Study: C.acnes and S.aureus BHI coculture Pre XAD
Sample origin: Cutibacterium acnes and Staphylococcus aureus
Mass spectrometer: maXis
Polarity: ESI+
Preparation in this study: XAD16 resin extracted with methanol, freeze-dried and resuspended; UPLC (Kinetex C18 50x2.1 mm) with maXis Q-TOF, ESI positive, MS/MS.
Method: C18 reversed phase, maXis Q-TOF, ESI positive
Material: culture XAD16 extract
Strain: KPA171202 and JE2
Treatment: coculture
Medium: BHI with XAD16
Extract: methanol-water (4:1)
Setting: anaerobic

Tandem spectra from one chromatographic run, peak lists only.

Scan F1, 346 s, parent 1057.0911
204.088	4
204.104	3
215.138	2
245.113	100
246.117	11
254.147	3
326.208	3
341.181	2
342.180	5
355.160	4
356.150	5
360.188	8
373.173	11
374.178	3
428.221	3
455.266	3
456.272	3
472.291	3
486.254	3
555.320	3
574.253	3
583.327	25
584.331	14
624.239	2
638.353	2
682.392	6
790.432	3
798.339	3
827.429	32
828.431	16
829.439	5
891.499	4
892.501	3
926.509	3
933.534	3
1032.624	4

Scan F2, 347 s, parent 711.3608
120.081	7
195.112	6
209.091	7
212.140	11
217.082	6
226.118	9
229.154	5
245.117	5
268.165	7
278.151	12
294.181	5
295.178	4
296.161	7
314.136	6
323.171	19
324.173	4
331.160	23
332.163	7
385.702	4
391.235	9
395.229	4
410.208	5
411.192	5
419.232	9
428.214	100
429.217	28
430.219	5
526.268	10
575.283	8
599.319	11
617.328	8
618.334	5
673.338	21
674.340	8
698.389	17
699.391	7

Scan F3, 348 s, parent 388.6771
106.050	3
113.072	3
119.049	3
129.064	2
136.076	68
137.078	7
141.066	3
155.082	2
157.095	3
159.079	10
160.079	2
181.134	2
183.093	6
184.078	11
185.093	10
187.072	7
188.070	3
197.129	98
198.133	7
203.102	100
204.107	7
207.114	4
225.123	40
226.129	6
229.098	27
230.102	4
231.077	2
231.101	2
233.127	3
257.092	3
257.108	3
312.155	6
340.150	44
341.150	8
383.192	4

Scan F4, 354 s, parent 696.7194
120.080	6
126.055	4
148.062	5
195.113	6
197.165	7
200.139	5
201.125	12
217.132	6
225.162	7
229.123	4
229.156	7
230.113	6
244.130	5
245.113	97
246.114	10
247.116	4
267.137	6
342.182	17
355.160	4
360.200	5
376.221	4
380.215	5
409.243	4
427.271	8
455.266	10
472.285	4
473.275	100
474.276	24
475.282	5
486.273	4
555.329	5
583.325	26
584.330	10
620.344	4
638.356	6
639.355	4

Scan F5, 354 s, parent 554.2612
116.071	2
120.083	4
136.077	3
146.098	2
155.077	3
170.062	2
183.076	5
183.148	3
222.119	3
225.120	3
229.157	20
230.163	4
233.128	2
244.124	2
257.057	8
296.195	2
324.135	10
324.195	2
326.133	2
351.142	3
352.128	4
353.122	2
370.139	37
371.141	6
395.227	2
437.218	25
438.243	2
439.213	3
440.177	2
465.214	7
483.225	50
484.230	14
485.226	7
508.260	3
552.251	3
554.262	100

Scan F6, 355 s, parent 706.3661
136.076	5
155.083	4
183.151	8
212.104	2
213.086	6
217.135	4
229.156	5
230.113	100
231.117	11
245.123	6
252.136	2
266.149	2
294.147	3
312.154	10
337.223	19
338.224	4
365.218	22
366.219	5
383.228	24
384.229	5
399.201	6
408.195	2
411.222	37
412.227	7
512.289	2
574.284	9
575.290	2
576.299	2
581.345	3
594.323	18
595.326	6
609.340	16
610.345	6

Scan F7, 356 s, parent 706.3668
133.060	3
136.076	4
155.083	3
183.146	3
213.088	6
217.132	4
229.155	3
230.113	100
231.116	11
245.123	5
252.132	4
261.119	3
284.158	3
294.145	4
312.155	11
337.222	22
338.228	3
365.218	24
366.221	5
383.227	23
384.233	6
399.201	4
408.193	2
411.220	39
412.225	9
440.253	2
574.287	9
575.290	4
577.295	3
581.338	4
594.324	18
595.324	7
609.336	14
610.340	5

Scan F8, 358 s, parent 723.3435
116.071	3
146.081	6
167.080	3
184.106	2
211.145	4
212.103	30
229.155	100
230.109	3
230.157	17
244.129	3
245.115	3
261.106	3
280.198	3
289.103	20
309.149	7
314.146	4
332.158	3
343.200	7
360.140	19
379.199	5
423.225	7
439.289	9
440.251	33
441.249	12
498.195	3
508.200	3
516.209	3
526.211	6
534.219	19
535.230	5
605.250	4
647.304	7
673.287	3
719.361	4
720.357	7
721.359	3

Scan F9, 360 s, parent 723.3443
146.081	5
183.149	6
184.110	4
188.064	4
205.100	5
211.143	3
212.104	28
213.110	7
229.155	100
230.116	10
230.157	14
244.131	5
245.112	3
261.111	5
289.105	23
309.144	4
330.205	6
341.178	4
343.198	5
344.190	5
360.140	12
383.228	4
395.194	4
409.222	3
423.234	3
439.292	6
440.250	33
441.251	8
516.205	4
517.207	3
534.219	23
535.226	4
620.304	3
647.307	6
720.373	6
721.336	3

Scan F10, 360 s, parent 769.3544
130.050	2
155.122	2
171.075	3
183.147	2
197.129	2
211.144	4
212.110	2
215.137	2
217.119	2
227.104	3
229.153	12
230.116	4
230.159	2
241.092	2
244.122	3
245.118	3
261.118	2
295.143	2
313.146	2
314.169	2
330.130	2
337.224	2
376.122	2
392.216	2
399.164	2
414.213	2
440.243	2
470.196	3
510.235	2
511.253	2
626.297	4
627.301	2
647.290	2
672.298	11
673.308	3
769.348	100

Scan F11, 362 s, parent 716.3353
133.087	5
183.153	9
184.109	7
211.140	5
212.102	13
213.118	6
213.161	6
215.141	6
229.155	100
230.110	14
230.155	11
244.136	11
245.112	11
247.094	6
256.130	5
266.152	14
275.090	24
309.155	5
346.121	10
364.188	9
376.221	5
379.234	5
384.214	5
391.199	5
432.257	5
439.301	4
440.249	21
441.262	4
472.251	4
473.277	48
474.279	18
475.273	4
489.284	7
516.219	6
534.216	13
535.214	5

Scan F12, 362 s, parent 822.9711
120.082	2
197.127	2
205.132	5
217.120	2
226.156	4
229.153	5
230.108	3
244.130	4
245.111	4
254.147	3
263.137	22
264.138	2
308.196	3
331.159	2
360.193	100
361.194	29
362.198	7
409.243	3
437.197	2
459.258	2
460.271	3
472.243	2
583.320	2
620.337	2
638.348	4
639.348	2
821.351	2

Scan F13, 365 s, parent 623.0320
289.942	4
291.937	4
331.954	9
333.950	4
351.962	7
353.955	4
373.965	4
391.973	4
393.971	20
395.965	5
413.976	13
415.973	13
455.987	19
457.984	7
475.994	21
477.989	36
478.987	5
540.006	93
541.009	10
558.018	29
559.020	5
623.031	100

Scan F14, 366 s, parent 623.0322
269.938	4
289.945	7
290.928	5
329.959	4
331.954	13
351.960	10
352.950	4
353.953	4
373.965	5
393.970	22
395.968	5
413.977	17
415.973	14
455.988	20
457.983	5
475.996	21
477.989	44
478.991	4
540.007	95
541.009	10
558.017	34
559.022	4
623.032	100

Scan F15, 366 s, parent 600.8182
116.071	8
120.079	8
136.075	13
155.081	10
183.148	25
211.144	24
217.132	28
229.121	7
229.154	93
230.162	13
233.128	7
245.131	26
246.144	9
247.119	23
248.119	7
261.121	10
263.136	8
266.149	11
273.133	10
275.112	23
284.160	8
286.174	29
294.142	14
312.156	13
326.206	14
331.165	6
360.193	28
365.220	8
383.230	100
384.232	12
399.203	15
400.200	7
408.190	6
411.224	19
530.294	8
562.265	10

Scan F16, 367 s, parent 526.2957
98.097	10
101.070	3
120.080	19
130.067	3
148.058	5
159.090	3
167.116	3
181.092	3
195.111	8
197.163	29
199.103	3
205.097	3
209.089	6
217.133	8
225.068	9
225.157	20
227.101	3
245.112	100
246.115	15
302.151	4
306.143	3
314.185	4
322.208	4
330.216	3
342.179	46
343.183	13
355.164	3
358.206	7
375.236	3
427.271	16
428.266	3
455.264	27
456.261	7
472.286	11
473.289	4
486.273	4

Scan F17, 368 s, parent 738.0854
101.070	6
197.129	8
199.108	18
212.103	8
217.133	8
226.155	43
227.103	39
227.155	7
228.105	6
229.126	9
229.156	20
230.119	8
230.158	7
244.134	10
245.122	10
247.127	8
254.150	37
296.193	6
297.201	7
308.197	9
342.181	17
344.180	100
345.183	15
395.268	6
427.264	7
455.264	21
472.289	8
486.263	9
537.297	6
583.322	62
584.325	19
620.337	12
622.029	6
638.355	18
639.352	7
682.393	8

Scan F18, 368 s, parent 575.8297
98.099	14
120.080	23
195.114	9
197.165	76
198.169	15
199.108	44
200.109	10
209.091	15
211.146	16
215.139	19
217.134	17
222.123	19
225.159	47
227.104	97
228.102	9
229.118	35
229.153	16
230.112	11
242.149	9
244.125	12
245.128	19
247.131	11
326.169	11
326.204	20
342.179	77
343.187	10
344.183	100
345.184	17
359.215	9
427.269	19
455.263	55
456.260	16
472.293	28
486.269	12
555.329	23
565.319	10

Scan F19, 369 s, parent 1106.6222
204.096	2
227.104	9
228.106	2
230.113	2
245.114	5
247.136	3
254.150	2
274.090	2
342.188	3
344.182	100
345.184	17
346.185	3
454.231	3
456.259	2
472.240	12
473.247	3
561.345	3
583.325	22
584.320	7
585.330	3
624.382	3
638.352	4
685.395	2
790.474	2
791.446	2
827.418	3
829.457	2
891.496	5
892.495	4
926.503	39
927.501	16
928.503	8
1025.583	3
1032.617	6
1033.624	2
1104.563	2

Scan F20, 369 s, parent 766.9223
169.134	17
197.128	5
199.108	12
227.103	25
229.117	8
247.127	8
292.128	6
296.196	9
310.141	14
311.141	5
326.168	4
342.182	10
344.181	93
345.185	12
381.211	30
382.218	5
409.207	82
410.209	19
455.266	15
472.242	5
472.294	6
480.279	23
481.284	8
486.271	4
508.275	100
509.281	25
510.282	6
555.327	5
579.346	5
583.323	61
584.324	23
585.325	5
607.344	35
608.345	12
682.393	9
683.384	5

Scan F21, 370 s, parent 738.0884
141.067	6
197.127	9
199.105	13
212.103	9
217.130	7
226.154	50
227.101	54
229.120	15
229.153	22
230.116	7
244.131	11
245.119	20
247.131	7
254.153	26
255.152	5
296.196	11
308.201	11
338.140	6
342.181	21
343.189	7
344.180	100
345.186	19
350.171	7
395.263	5
427.266	9
440.248	7
455.264	22
472.287	5
486.262	9
537.303	9
555.322	7
583.320	44
584.326	19
620.333	6
638.351	14
639.346	6

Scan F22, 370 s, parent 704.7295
120.079	5
169.131	4
195.112	4
197.126	5
217.134	4
226.156	31
227.157	6
230.115	7
244.128	5
245.113	100
246.117	12
254.150	18
296.197	4
308.195	10
309.204	4
314.189	4
342.182	13
355.161	7
356.151	4
358.210	3
409.244	7
427.266	8
455.267	16
472.295	6
486.275	3
537.298	3
555.331	4
583.323	24
584.326	11
585.328	4
594.349	4
620.337	6
638.361	9
639.356	4
644.011	4
682.384	4

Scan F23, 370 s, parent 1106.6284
226.158	2
227.102	7
229.114	2
245.117	4
246.119	3
274.091	4
308.195	2
344.181	100
345.182	13
346.187	4
454.226	4
455.265	3
472.242	12
473.236	3
473.282	2
583.325	21
584.326	12
585.322	4
638.352	5
891.493	5
892.491	3
893.485	3
926.499	29
927.502	14
928.503	5
929.512	2
1025.579	3
1026.568	2
1032.596	4
1033.592	3

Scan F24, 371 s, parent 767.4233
169.132	19
197.130	9
199.107	7
227.103	30
229.116	9
229.156	15
242.151	6
244.127	9
245.122	6
296.197	8
310.140	26
311.142	7
342.182	14
344.181	100
345.183	23
360.199	6
381.213	25
382.219	9
409.209	91
410.210	19
453.208	6
454.228	6
455.263	21
472.258	7
472.295	12
480.282	25
481.288	7
486.269	7
508.276	93
509.279	30
555.326	7
583.321	62
584.328	22
607.344	28
608.346	14
682.394	7

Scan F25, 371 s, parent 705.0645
148.062	3
195.115	3
197.129	6
217.133	4
226.157	23
227.161	4
230.112	5
244.128	3
245.114	100
246.117	7
247.116	3
254.151	20
296.199	5
308.200	5
314.185	4
342.185	15
343.183	5
355.164	4
358.213	3
391.237	4
409.248	3
427.271	8
455.267	13
456.269	3
472.288	7
486.273	3
519.298	5
537.305	6
555.333	4
583.324	25
584.322	8
585.326	4
638.351	12
639.356	3
644.021	3
682.390	3

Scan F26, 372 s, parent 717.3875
169.133	15
197.127	6
209.094	3
229.157	5
244.129	3
245.113	100
246.116	15
268.204	6
296.194	5
310.139	9
342.176	8
343.183	3
355.156	4
356.144	3
381.212	21
382.219	3
409.206	40
410.209	12
455.263	13
456.269	6
472.284	3
473.290	3
480.278	9
481.283	4
486.274	4
508.275	44
509.275	17
554.338	3
555.329	5
579.344	3
583.322	41
584.324	16
585.336	3
607.340	14
608.343	4
682.389	6

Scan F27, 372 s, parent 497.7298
116.070	100
117.075	13
126.057	10
133.087	13
136.074	42
147.098	10
177.109	10
183.154	19
185.095	11
197.122	9
198.089	11
202.087	9
217.102	12
229.115	11
229.154	31
230.080	12
231.062	29
233.127	26
237.122	10
244.091	24
244.124	11
248.084	10
261.124	14
306.149	8
313.114	14
331.117	17
341.111	9
359.121	45
371.218	10
376.185	10
391.167	15
427.183	10
443.160	9
461.166	8
478.198	12
479.203	9

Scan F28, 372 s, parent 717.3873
120.082	3
169.134	14
197.129	3
226.156	3
245.114	100
246.118	14
268.204	4
292.130	4
296.199	8
310.140	14
311.144	3
342.182	13
343.186	4
355.161	4
381.214	19
382.215	5
395.266	3
409.209	44
410.213	9
427.269	6
455.265	14
456.269	5
472.292	6
473.292	3
480.282	12
481.284	3
486.272	4
508.277	45
509.283	13
555.328	5
583.326	41
584.328	15
585.333	3
607.346	10
608.348	4
682.391	6

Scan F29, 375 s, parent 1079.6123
245.118	3
342.182	2
376.220	2
381.209	2
409.210	7
473.278	100
474.277	27
475.284	4
480.282	4
508.276	16
509.283	6
572.344	4
573.358	2
607.344	5
608.354	3

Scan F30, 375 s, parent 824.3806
212.102	21
217.082	9
229.156	100
230.158	12
244.129	4
245.116	3
247.110	7
274.097	4
275.104	4
288.119	10
343.193	4
358.138	8
376.154	6
383.228	3
440.250	46
441.254	11
445.173	7
452.184	6
473.170	14
474.174	3
491.177	53
492.175	11
493.187	4
516.213	6
534.220	18
535.227	4
553.335	3
562.216	32
563.222	12
583.322	4
619.302	5
629.284	3
647.301	15
648.302	4
659.263	3
755.400	4
